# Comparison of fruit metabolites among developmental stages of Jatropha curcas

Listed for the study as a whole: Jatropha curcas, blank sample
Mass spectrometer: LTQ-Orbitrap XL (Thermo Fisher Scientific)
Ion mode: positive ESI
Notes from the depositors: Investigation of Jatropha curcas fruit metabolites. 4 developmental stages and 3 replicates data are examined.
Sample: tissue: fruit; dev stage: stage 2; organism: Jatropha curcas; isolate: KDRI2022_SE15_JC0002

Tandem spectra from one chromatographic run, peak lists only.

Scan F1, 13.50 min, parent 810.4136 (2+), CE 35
666.099[204]
680.038[810]
681.033[186]
722.696[259]
736.382[981]
737.053[999]
738.000[110]
787.825[147]
788.613[164]
793.665[103]
801.403[79]
802.110[480]
1065.512[118]
1066.540[77]
1164.502[337]
1165.481[190]
1221.495[153]
1222.565[85]

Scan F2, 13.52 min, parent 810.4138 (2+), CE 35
666.108[141]
680.096[499]
681.066[90]
722.619[123]
736.599[999]
737.578[156]
788.099[153]
789.005[44]
793.712[78]
801.754[119]
994.441[44]
1065.408[81]
1066.397[49]
1164.462[187]
1165.490[109]
1166.476[42]
1221.432[71]
1222.542[58]

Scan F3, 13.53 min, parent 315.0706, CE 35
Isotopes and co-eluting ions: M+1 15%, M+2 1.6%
97.025[19]
99.061[10]
109.084[16]
127.097[46]
145.036[36]
153.040[999]
154.138[28]
171.020[190]
195.092[14]
237.075[20]
261.081[21]
279.061[38]
297.054[206]
298.142[26]

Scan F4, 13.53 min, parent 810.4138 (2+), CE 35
665.798[56]
666.539[74]
679.880[299]
680.542[289]
722.665[143]
736.592[999]
737.569[234]
788.274[203]
793.158[57]
794.088[44]
801.816[253]
802.639[78]
1065.406[73]
1066.507[50]
1164.497[193]
1165.529[111]
1221.549[87]
1222.543[50]

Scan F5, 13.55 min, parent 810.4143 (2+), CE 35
666.088[134]
680.054[477]
681.059[109]
722.406[67]
723.147[94]
736.087[69]
736.722[999]
737.891[46]
787.866[105]
788.638[74]
793.304[42]
801.761[109]
1065.385[75]
1066.459[47]
1164.444[176]
1165.545[125]
1221.439[63]
1222.511[52]

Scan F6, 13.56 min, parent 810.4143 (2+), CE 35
665.868[119]
666.591[102]
680.067[788]
680.903[122]
681.530[74]
722.629[225]
736.358[769]
736.986[999]
738.065[97]
788.133[230]
789.003[79]
801.809[412]
802.561[98]
1065.474[143]
1164.517[319]
1165.510[155]
1221.600[124]
1222.552[88]

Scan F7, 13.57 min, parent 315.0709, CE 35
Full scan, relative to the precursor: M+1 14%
97.091[26]
109.024[17]
124.966[10]
127.038[48]
145.039[26]
152.953[999]
153.952[34]
171.078[202]
195.093[13]
237.051[16]
261.113[20]
278.947[42]
286.145[11]
296.997[213]
298.062[23]

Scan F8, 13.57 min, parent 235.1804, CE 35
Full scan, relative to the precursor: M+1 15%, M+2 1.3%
86.061[999]
87.106[448]
151.161[87]
166.065[704]
218.058[18]
221.209[23]

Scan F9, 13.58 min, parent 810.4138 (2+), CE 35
666.102[130]
667.016[40]
680.099[496]
681.076[90]
722.636[102]
727.716[40]
736.608[999]
737.591[175]
788.079[174]
793.231[62]
801.752[123]
994.403[44]
1065.471[86]
1066.482[38]
1164.406[206]
1165.504[130]
1221.509[82]
1222.584[57]

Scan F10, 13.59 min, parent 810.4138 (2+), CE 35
665.780[49]
666.634[87]
679.799[267]
680.532[316]
722.614[132]
736.626[999]
737.588[178]
787.923[95]
788.552[84]
801.813[240]
802.549[75]
994.413[43]
1065.460[78]
1164.440[181]
1165.452[136]
1166.543[40]
1221.506[70]
1222.552[59]

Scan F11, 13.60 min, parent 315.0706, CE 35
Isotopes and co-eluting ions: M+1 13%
97.094[25]
99.073[12]
109.116[19]
127.025[57]
144.994[26]
153.037[999]
154.092[40]
171.018[195]
195.071[15]
237.043[14]
260.974[17]
279.120[31]
297.045[219]
298.103[15]

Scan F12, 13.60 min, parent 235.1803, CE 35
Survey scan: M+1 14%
86.057[999]
87.089[439]
151.107[69]
166.064[528]
218.018[10]
221.208[14]

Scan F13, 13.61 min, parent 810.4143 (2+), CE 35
665.889[122]
666.566[136]
680.072[883]
681.009[204]
722.600[268]
736.374[999]
737.042[915]
737.991[91]
787.807[162]
788.625[206]
793.550[102]
801.902[250]
994.334[81]
1065.429[111]
1164.437[298]
1165.488[219]
1221.541[152]
1222.548[85]

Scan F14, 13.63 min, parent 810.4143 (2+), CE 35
666.123[214]
680.069[788]
681.065[175]
722.679[224]
736.395[885]
737.081[999]
738.021[81]
787.795[139]
788.589[197]
793.560[94]
801.946[451]
1065.531[120]
1066.508[75]
1164.547[255]
1165.502[204]
1166.625[79]
1221.494[104]
1222.591[90]

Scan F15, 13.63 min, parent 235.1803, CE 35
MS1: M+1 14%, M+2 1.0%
86.076[999]
87.068[462]
151.078[78]
166.085[623]
180.081[11]
194.890[12]
218.014[18]
221.150[19]

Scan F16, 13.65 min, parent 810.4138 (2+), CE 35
666.085[114]
679.896[301]
680.554[252]
722.420[62]
723.039[67]
727.959[46]
736.609[999]
737.570[156]
788.046[131]
789.062[41]
793.170[64]
801.787[104]
1065.436[71]
1164.397[160]
1165.477[117]
1166.584[41]
1221.562[66]
1222.599[42]

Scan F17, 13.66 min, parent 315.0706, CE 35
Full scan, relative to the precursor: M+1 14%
97.021[27]
109.112[15]
127.096[53]
145.043[25]
153.048[999]
154.127[23]
171.052[162]
194.990[14]
237.078[17]
248.782[12]
260.990[15]
279.084[34]
297.134[187]

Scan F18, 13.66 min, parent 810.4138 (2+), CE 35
666.054[119]
679.774[285]
680.405[213]
681.008[115]
722.448[69]
723.107[62]
736.572[999]
737.591[235]
788.055[137]
793.121[59]
801.736[286]
802.564[69]
1065.479[84]
1164.448[172]
1165.466[115]
1166.537[52]
1221.454[69]
1222.462[61]

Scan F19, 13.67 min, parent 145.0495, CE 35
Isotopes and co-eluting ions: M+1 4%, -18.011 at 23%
74.993[81]
84.994[40]
96.972[14]
98.058[13]
99.065[345]
103.991[30]
117.072[28]
126.982[999]

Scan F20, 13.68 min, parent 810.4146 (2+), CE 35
666.046[131]
679.789[309]
680.409[218]
681.069[88]
722.288[71]
723.115[112]
736.586[999]
737.421[149]
787.861[87]
788.611[96]
793.355[53]
801.792[125]
994.372[48]
1065.382[89]
1066.448[46]
1164.406[175]
1165.515[135]
1221.522[62]

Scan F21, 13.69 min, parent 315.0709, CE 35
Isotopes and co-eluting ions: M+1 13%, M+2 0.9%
97.059[22]
109.107[16]
126.983[70]
144.984[24]
152.982[999]
154.066[38]
171.041[161]
195.057[15]
237.084[16]
248.820[16]
261.134[18]
279.086[34]
297.024[228]
297.910[15]

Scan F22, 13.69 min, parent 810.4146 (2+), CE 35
665.853[67]
666.617[65]
680.095[467]
680.900[72]
681.537[42]
722.659[117]
736.600[999]
737.585[182]
787.861[84]
788.607[81]
793.469[45]
801.988[276]
994.543[49]
1065.439[83]
1066.525[41]
1164.528[176]
1165.578[106]
1221.513[63]

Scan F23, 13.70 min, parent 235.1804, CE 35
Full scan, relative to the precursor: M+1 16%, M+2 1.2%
86.065[999]
87.055[556]
151.112[78]
166.153[609]
180.192[13]
194.908[21]
212.848[10]
218.126[29]
221.226[24]
226.923[18]

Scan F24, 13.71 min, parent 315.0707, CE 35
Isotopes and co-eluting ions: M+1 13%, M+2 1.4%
97.076[19]
99.020[13]
109.048[16]
127.086[60]
145.044[19]
153.012[999]
154.034[47]
170.987[147]
195.078[15]
237.046[11]
248.150[12]
248.907[14]
261.079[19]
278.929[36]
297.033[241]
298.194[11]

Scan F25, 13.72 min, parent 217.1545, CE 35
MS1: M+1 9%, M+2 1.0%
72.051[999]
73.105[35]
116.070[40]
117.099[30]
118.091[129]
171.062[235]
172.164[22]
177.140[21]
198.217[26]
199.096[169]
200.168[15]

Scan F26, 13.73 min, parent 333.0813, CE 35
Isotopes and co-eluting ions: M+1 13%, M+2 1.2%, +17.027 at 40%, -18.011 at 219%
171.074[40]
267.103[10]
287.148[12]
296.929[31]
314.996[999]
324.063[15]

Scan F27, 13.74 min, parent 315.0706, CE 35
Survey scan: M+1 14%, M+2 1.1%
99.134[11]
109.075[14]
127.097[58]
144.978[14]
153.037[999]
154.034[37]
171.073[125]
195.131[13]
236.971[13]
261.032[14]
279.022[40]
297.050[208]
298.099[11]

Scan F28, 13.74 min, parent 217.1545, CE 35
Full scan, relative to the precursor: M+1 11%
72.061[999]
73.072[34]
116.099[33]
117.101[30]
118.077[127]
171.042[209]
172.117[22]
176.982[15]
188.877[11]
198.963[192]
200.155[26]

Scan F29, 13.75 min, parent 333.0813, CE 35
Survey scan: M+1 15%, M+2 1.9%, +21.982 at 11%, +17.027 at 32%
171.082[28]
296.344[12]
297.047[19]
314.976[999]

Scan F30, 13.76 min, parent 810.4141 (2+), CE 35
665.769[155]
666.511[103]
679.831[522]
680.450[460]
722.413[147]
723.032[117]
736.354[999]
737.014[779]
787.918[185]
788.617[110]
801.767[522]
802.537[128]
994.403[93]
1065.516[128]
1164.441[337]
1165.496[185]
1221.491[161]
1222.570[114]

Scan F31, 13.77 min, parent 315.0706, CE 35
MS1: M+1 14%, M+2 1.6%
109.098[14]
126.978[55]
145.038[15]
152.962[999]
154.093[29]
170.971[131]
195.135[16]
237.050[17]
248.108[14]
248.879[20]
261.045[18]
278.976[38]
297.037[202]

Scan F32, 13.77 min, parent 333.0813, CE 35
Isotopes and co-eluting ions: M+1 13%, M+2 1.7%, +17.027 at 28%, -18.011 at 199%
171.011[27]
296.871[34]
314.963[999]

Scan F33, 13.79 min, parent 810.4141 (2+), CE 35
665.842[93]
666.473[90]
679.828[345]
680.478[289]
722.335[97]
723.127[76]
736.606[999]
737.459[73]
787.875[84]
788.601[82]
793.336[63]
801.558[109]
802.159[315]
1065.434[82]
1164.457[193]
1165.558[126]
1221.528[92]
1222.555[51]

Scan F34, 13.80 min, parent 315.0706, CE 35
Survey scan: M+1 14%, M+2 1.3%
109.114[14]
127.030[52]
144.998[20]
153.017[999]
154.099[33]
171.035[140]
195.065[17]
237.053[13]
261.070[18]
279.009[42]
297.083[187]

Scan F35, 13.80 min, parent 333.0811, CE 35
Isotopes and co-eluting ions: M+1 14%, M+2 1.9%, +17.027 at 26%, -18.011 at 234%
171.156[23]
297.012[31]
314.981[999]

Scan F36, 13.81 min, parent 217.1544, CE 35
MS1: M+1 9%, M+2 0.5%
72.074[999]
116.061[52]
117.046[52]
118.139[146]
153.042[20]
157.097[11]
169.805[13]
171.102[263]
176.074[16]
177.019[30]
189.125[19]
193.816[10]
199.115[211]
200.036[33]
207.003[27]
207.804[13]

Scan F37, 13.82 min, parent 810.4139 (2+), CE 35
308.185[48]
666.094[240]
679.840[561]
680.448[460]
722.584[258]
736.371[999]
737.010[766]
788.106[261]
788.983[46]
793.318[98]
801.901[670]
994.400[82]
1065.471[138]
1066.443[79]
1164.518[355]
1165.519[196]
1221.477[153]
1222.470[76]

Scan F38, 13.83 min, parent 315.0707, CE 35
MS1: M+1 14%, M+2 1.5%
96.982[13]
99.041[11]
109.032[17]
127.066[64]
144.987[20]
152.986[999]
153.990[44]
171.017[163]
195.082[13]
237.133[11]
261.069[12]
279.060[34]
297.087[168]
298.134[11]

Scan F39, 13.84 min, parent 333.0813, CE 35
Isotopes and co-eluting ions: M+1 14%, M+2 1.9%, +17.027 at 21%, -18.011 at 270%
171.140[24]
296.845[27]
314.954[999]

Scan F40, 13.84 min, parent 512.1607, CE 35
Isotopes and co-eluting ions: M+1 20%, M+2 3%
153.000[14]
315.036[999]
332.086[24]
332.804[151]
477.011[44]

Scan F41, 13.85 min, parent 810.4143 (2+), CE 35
665.828[146]
666.614[119]
679.900[576]
680.502[361]
722.616[221]
727.793[65]
736.383[999]
737.033[786]
787.791[96]
788.464[196]
801.428[100]
802.088[559]
1065.480[174]
1066.518[88]
1164.555[279]
1165.465[206]
1221.557[133]
1222.540[76]

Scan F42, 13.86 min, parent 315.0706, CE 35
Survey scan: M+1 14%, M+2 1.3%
97.043[14]
99.085[13]
108.978[26]
127.031[70]
145.086[31]
153.014[999]
154.031[33]
171.039[209]
195.160[13]
237.074[13]
248.014[12]
248.808[26]
261.011[14]
279.010[33]
297.041[172]

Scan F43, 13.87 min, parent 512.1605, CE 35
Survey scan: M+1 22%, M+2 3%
153.086[17]
171.014[10]
315.029[999]
332.055[25]
332.898[238]
476.888[53]

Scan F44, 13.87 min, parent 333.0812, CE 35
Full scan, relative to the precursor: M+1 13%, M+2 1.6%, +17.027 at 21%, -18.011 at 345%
171.018[40]
296.437[21]
297.104[14]
315.004[999]

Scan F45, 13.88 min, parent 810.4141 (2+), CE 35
666.096[127]
679.863[285]
680.625[285]
722.686[125]
736.607[999]
737.564[160]
788.056[155]
789.004[43]
793.390[61]
801.735[134]
994.365[47]
1065.477[78]
1066.480[48]
1164.525[174]
1165.585[125]
1166.644[43]
1221.497[75]
1222.554[54]

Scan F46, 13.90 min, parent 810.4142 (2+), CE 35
666.086[130]
679.799[314]
680.535[271]
681.435[39]
722.586[140]
736.614[999]
737.554[175]
788.095[141]
793.657[59]
801.740[139]
994.420[48]
1065.454[82]
1066.500[41]
1164.413[191]
1165.530[117]
1166.492[44]
1221.527[79]
1222.602[42]

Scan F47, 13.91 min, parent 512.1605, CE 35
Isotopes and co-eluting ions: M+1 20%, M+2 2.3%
153.026[13]
171.080[10]
315.061[999]
331.891[24]
332.855[320]
476.344[13]
476.993[43]
494.773[14]

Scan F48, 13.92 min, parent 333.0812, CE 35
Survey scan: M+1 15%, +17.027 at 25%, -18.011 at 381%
171.074[110]
186.027[12]
225.884[14]
235.173[18]
246.050[15]
260.807[13]
267.289[13]
272.971[13]
287.160[27]
289.167[15]
296.960[36]
303.089[14]
315.060[999]
317.230[14]
318.242[13]
320.843[20]
324.209[27]

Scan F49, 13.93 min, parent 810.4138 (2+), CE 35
666.091[152]
680.053[496]
681.051[117]
722.699[140]
727.750[41]
736.590[999]
737.591[160]
788.157[155]
793.581[58]
801.811[138]
994.453[38]
1065.447[71]
1066.562[58]
1164.447[195]
1165.462[123]
1166.481[39]
1221.463[88]
1222.456[59]

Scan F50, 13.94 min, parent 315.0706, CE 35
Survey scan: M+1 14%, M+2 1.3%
97.010[17]
99.026[23]
109.032[25]
127.010[104]
145.095[34]
153.001[999]
154.001[33]
171.054[202]
195.138[12]
237.014[14]
260.982[21]
279.086[29]
286.018[15]
296.998[237]
298.139[20]

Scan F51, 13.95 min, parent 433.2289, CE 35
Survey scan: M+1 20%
183.159[50]
187.051[34]
201.100[94]
205.084[653]
206.223[26]
211.130[72]
228.211[51]
229.075[320]
282.059[140]
283.024[33]
309.993[830]
311.152[52]
328.138[999]
329.086[61]
345.245[38]
397.093[153]
415.053[803]
416.178[60]

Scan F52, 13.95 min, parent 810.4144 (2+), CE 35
665.883[66]
666.545[89]
680.085[519]
680.978[129]
722.738[143]
728.009[43]
736.679[999]
737.528[165]
788.210[145]
793.813[53]
802.063[593]
1065.430[80]
1066.511[62]
1164.466[187]
1165.493[150]
1166.493[47]
1221.506[72]
1222.564[67]

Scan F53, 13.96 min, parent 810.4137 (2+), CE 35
665.894[85]
666.526[66]
680.119[553]
681.156[93]
722.659[153]
736.554[999]
737.521[231]
788.123[149]
789.179[53]
793.155[65]
801.751[127]
994.352[46]
1065.487[95]
1066.518[49]
1164.468[223]
1165.523[107]
1221.516[80]
1222.496[50]

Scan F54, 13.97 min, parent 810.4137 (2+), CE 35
666.137[114]
679.853[299]
680.572[258]
722.671[121]
736.617[999]
737.571[191]
788.365[162]
793.649[71]
801.867[222]
802.669[56]
994.422[42]
1065.434[86]
1066.520[46]
1164.456[180]
1165.476[114]
1166.541[43]
1221.439[75]
1222.566[54]

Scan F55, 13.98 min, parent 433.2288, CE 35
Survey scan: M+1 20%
183.025[41]
187.193[28]
201.150[99]
205.116[612]
206.198[24]
210.988[71]
228.252[36]
229.082[311]
230.174[26]
282.204[98]
283.139[28]
310.005[751]
311.154[60]
328.022[999]
329.162[80]
397.151[137]
415.168[550]
416.104[74]

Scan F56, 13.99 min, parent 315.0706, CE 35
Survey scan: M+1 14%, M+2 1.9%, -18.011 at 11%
97.028[13]
98.995[24]
109.004[30]
127.011[94]
144.999[38]
152.977[999]
170.956[208]
261.014[14]
269.021[12]
278.988[28]
287.033[10]
297.009[254]

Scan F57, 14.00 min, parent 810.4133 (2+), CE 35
666.057[140]
680.044[502]
680.921[88]
722.701[143]
736.595[999]
737.576[153]
788.146[174]
793.243[62]
801.387[44]
802.014[117]
994.380[46]
1065.433[103]
1066.469[45]
1164.470[209]
1165.513[129]
1166.551[50]
1221.461[78]
1222.564[48]

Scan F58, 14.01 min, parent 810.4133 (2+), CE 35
665.797[67]
666.538[82]
680.101[458]
681.073[117]
722.663[131]
736.600[999]
737.645[205]
788.122[155]
789.095[42]
801.810[221]
802.553[69]
994.333[43]
1065.473[81]
1066.434[47]
1164.432[180]
1165.494[106]
1221.571[79]
1222.614[56]

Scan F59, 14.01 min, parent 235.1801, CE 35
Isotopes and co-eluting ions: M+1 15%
86.037[999]
87.062[64]
166.091[62]
194.955[12]
219.108[17]
221.005[11]

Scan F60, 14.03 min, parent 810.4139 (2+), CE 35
665.781[74]
666.552[85]
679.874[305]
680.527[310]
722.671[181]
736.560[999]
737.526[241]
787.858[132]
788.595[92]
793.211[69]
801.766[146]
994.452[46]
1065.411[87]
1066.452[51]
1164.491[237]
1165.503[117]
1166.571[48]
1221.535[89]
